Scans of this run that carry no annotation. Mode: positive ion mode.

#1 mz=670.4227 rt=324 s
MZ = 199.0919,271.1547,372.1732,460.2245,670.4230
norm. int. = 0.04,0.03,0.03,0.04,1.00

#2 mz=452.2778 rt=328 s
MZ = 194.0842,208.0933,234.1103,235.1128,236.1168,331.2135,420.2478,434.2664,435.2722,452.2769
norm. int. = 0.06,0.14,1.00,0.11,0.06,0.04,0.05,0.32,0.09,0.69

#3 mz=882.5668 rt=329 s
MZ = 134.0950,208.0946,234.1101,235.1137,244.1328,245.1374,434.2654,452.2778,453.2802,454.2838
norm. int. = 0.10,0.12,0.61,0.12,0.67,0.18,0.15,1.00,0.38,0.15

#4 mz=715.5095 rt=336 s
MZ = 337.1149,464.3165,713.4437,715.5079
norm. int. = 0.06,0.05,0.15,1.00

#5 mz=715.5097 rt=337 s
MZ = 293.2064,380.1968,464.3264,472.3552,518.3669,670.4822,713.4482,715.5092
norm. int. = 0.05,0.05,0.05,0.09,0.03,0.03,0.17,1.00

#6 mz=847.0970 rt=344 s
MZ = 395.0722,397.0702,398.0753,399.0684,431.0466,432.0524,433.0465,434.0489,435.0445,437.0407
norm. int. = 0.38,0.90,0.16,0.32,0.23,0.14,1.00,0.28,0.52,0.14

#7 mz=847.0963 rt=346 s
MZ = 395.0713,397.0683,398.0737,399.0691,431.0485,433.0460,434.0466,435.0417,436.0435,437.0382
norm. int. = 0.55,0.86,0.29,0.41,0.27,1.00,0.42,0.95,0.27,0.16

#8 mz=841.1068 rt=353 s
MZ = 263.1165,395.0728,396.0771,397.0701,399.0671,431.0500,432.0551,433.0481,434.0510,435.0437
norm. int. = 0.10,1.00,0.20,0.61,0.09,0.98,0.14,0.62,0.16,0.26

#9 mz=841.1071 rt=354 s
MZ = 395.0735,396.0764,397.0700,398.0732,399.0699,431.0506,432.0512,433.0469,434.0507,435.0442
norm. int. = 1.00,0.23,0.54,0.15,0.08,0.90,0.21,0.75,0.19,0.18

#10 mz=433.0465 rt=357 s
MZ = 110.0651,140.0538,168.1039,203.1399,395.0706,396.0744,397.0716,398.0728,399.0659,433.0460
norm. int. = 0.08,0.15,0.07,0.07,1.00,0.23,0.58,0.14,0.09,0.21

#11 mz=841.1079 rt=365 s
MZ = 263.1220,285.1049,395.0745,396.0766,397.0712,431.0522,432.0538,433.0492,434.0506,435.0446
norm. int. = 0.08,0.28,0.54,0.10,0.34,1.00,0.23,0.97,0.22,0.23

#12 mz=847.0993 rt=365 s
MZ = 285.1046,395.0733,397.0710,399.0683,431.0495,433.0475,434.0506,435.0451,436.0482,437.0419
norm. int. = 0.20,0.13,0.30,0.14,0.22,1.00,0.28,0.80,0.16,0.14

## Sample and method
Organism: Cyanobacteria
Mass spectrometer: maXis
Study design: A library of fractions from cyanobacterial collections was profiled by LC-MS/MS for natural product discovery on plates 32, 33 and 34. Runs are fractions of different collections plus solvent blanks; no experimental groups are compared.
Title: Cyanobacteria Plate 32 33 34
Tags: cyanobacterial extracts
